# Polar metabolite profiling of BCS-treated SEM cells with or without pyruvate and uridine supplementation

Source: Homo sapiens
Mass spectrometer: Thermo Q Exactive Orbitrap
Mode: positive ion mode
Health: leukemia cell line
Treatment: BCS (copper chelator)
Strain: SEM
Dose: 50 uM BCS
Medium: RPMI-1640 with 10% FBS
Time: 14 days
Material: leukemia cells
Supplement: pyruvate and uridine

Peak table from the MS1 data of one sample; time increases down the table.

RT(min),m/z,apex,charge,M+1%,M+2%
7.04,162.997,8.0e4,-,-,-
7.04,162.008,7.5e4,-,-,-
7.04,183.061,7.4e4,-,-,-
7.04,129.138,6.4e4,-,-,-
7.04,246.074,6.1e4,-,-,-
7.04,234.982,5.7e4,-,-,-
7.04,309.040,5.1e4,-,-,-
7.04,255.008,4.2e4,-,-,-
7.04,166.097,3.6e4,-,-,-
7.04,358.196,3.6e4,-,-,-
7.07,181.028,4.5e5,1,7,-
7.07,367.092,1.7e5,-,-,-
7.07,721.501,1.3e5,-,-,-
7.07,222.055,1.2e5,-,-,-
7.09,241.079,5.4e5,-,-,-
7.09,140.002,2.5e5,-,-,-
7.09,124.024,1.4e5,-,-,-
7.09,157.133,8.8e4,-,-,-
7.09,257.053,7.4e4,-,-,-
7.09,177.088,6.5e4,-,-,-
7.09,132.095,5.9e4,-,-,-
7.09,89.107,5.4e4,-,-,-
7.09,199.001,5.0e4,-,-,-
7.12,413.140,2.4e5,-,-,-
7.12,159.185,1.8e5,-,-,-
7.12,204.043,1.4e5,-,-,-
7.12,457.302,7.5e4,-,-,-
7.12,224.039,6.8e4,-,-,-
7.12,184.144,4.6e4,-,-,-
7.14,776.959,3.0e5,1,40,-
7.14,245.076,2.6e5,-,-,-
7.14,227.063,2.0e5,-,-,-
7.14,600.073,1.4e5,-,-,-
7.14,280.089,1.3e5,-,-,-
7.14,230.113,1.3e5,-,-,-
7.14,410.967,1.3e5,-,-,-
7.14,184.060,1.2e5,-,-,-
7.14,201.087,1.2e5,-,-,-
7.14,228.097,1.0e5,-,-,-
7.14,201.160,8.9e4,-,-,-
